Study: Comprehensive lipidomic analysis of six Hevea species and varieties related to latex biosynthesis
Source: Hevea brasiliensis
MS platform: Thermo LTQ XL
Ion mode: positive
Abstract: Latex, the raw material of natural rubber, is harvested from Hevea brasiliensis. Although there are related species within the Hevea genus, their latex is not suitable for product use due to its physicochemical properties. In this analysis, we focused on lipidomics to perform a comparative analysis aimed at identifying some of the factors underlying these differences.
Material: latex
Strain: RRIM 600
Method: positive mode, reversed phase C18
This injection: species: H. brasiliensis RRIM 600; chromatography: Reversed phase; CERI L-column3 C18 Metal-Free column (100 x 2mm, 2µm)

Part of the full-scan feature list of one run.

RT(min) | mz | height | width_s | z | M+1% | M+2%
15.00 | 356.1 | 2.2e3 | 30 | - | - | -
15.05 | 331.2 | 3.4e3 | 64 | - | - | -
15.13 | 315.3 | 3.4e3 | 38 | - | - | -
15.13 | 313.3 | 3.4e3 | 64 | - | - | -
15.15 | 359.0 | 5.6e3 | 82 | - | - | -
15.19 | 341.1 | 6.0e3 | 22 | - | - | -
15.19 | 328.2 | 5.0e3 | 9 | - | - | -
15.19 | 944.8 | 3.0e3 | 12 | - | - | -
15.28 | 687.2 | 3.6e3 | 50 | - | - | -
15.28 | 249.1 | 2.8e3 | 16 | - | - | -
15.28 | 807.2 | 2.8e3 | 39 | - | - | -
15.40 | 822.5 | 3.9e3 | 13 | - | - | -
15.40 | 519.2 | 3.5e3 | 56 | - | - | -
15.40 | 884.3 | 2.7e3 | 24 | - | - | -
15.50 | 299.1 | 5.9e3 | 108 | - | - | -
15.50 | 356.0 | 3.0e3 | 22 | - | - | -
15.50 | 596.2 | 2.0e3 | 18 | - | - | -
15.56 | 871.5 | 4.4e3 | 20 | - | - | -
15.59 | 647.4 | 5.1e3 | 14 | - | - | -
15.59 | 710.5 | 3.3e3 | 14 | - | - | -
15.62 | 219.2 | 4.8e3 | 44 | - | - | -
15.66 | 519.4 | 5.2e3 | 16 | 1 | 40 | -
15.66 | 655.4 | 4.3e3 | 14 | - | - | -
15.66 | 792.2 | 3.5e3 | 62 | - | - | -
15.66 | 699.5 | 3.3e3 | 8 | - | - | -
15.69 | 487.3 | 2.7e3 | 31 | - | - | -
15.69 | 489.1 | 2.2e3 | 26 | - | - | -
15.69 | 249.1 | 2.0e3 | 26 | - | - | -
15.82 | 283.3 | 4.0e3 | 23 | - | - | -
15.82 | 639.2 | 2.8e3 | 80 | - | - | -
15.91 | 349.2 | 2.6e3 | 24 | - | - | -
15.92 | 519.2 | 3.6e3 | 90 | - | - | -
15.93 | 1038.5 | 2.6e3 | 27 | - | - | -
15.98 | 221.1 | 4.0e3 | 76 | - | - | -
15.98 | 427.1 | 1.7e3 | 19 | - | - | -
16.01 | 225.0 | 2.6e3 | 14 | - | - | -
16.08 | 1260.6 | 2.1e3 | 20 | - | - | -
16.14 | 870.7 | 3.7e3 | 17 | - | - | -
16.15 | 687.2 | 3.2e3 | 23 | - | - | -
16.15 | 357.1 | 1.9e3 | 17 | - | - | -
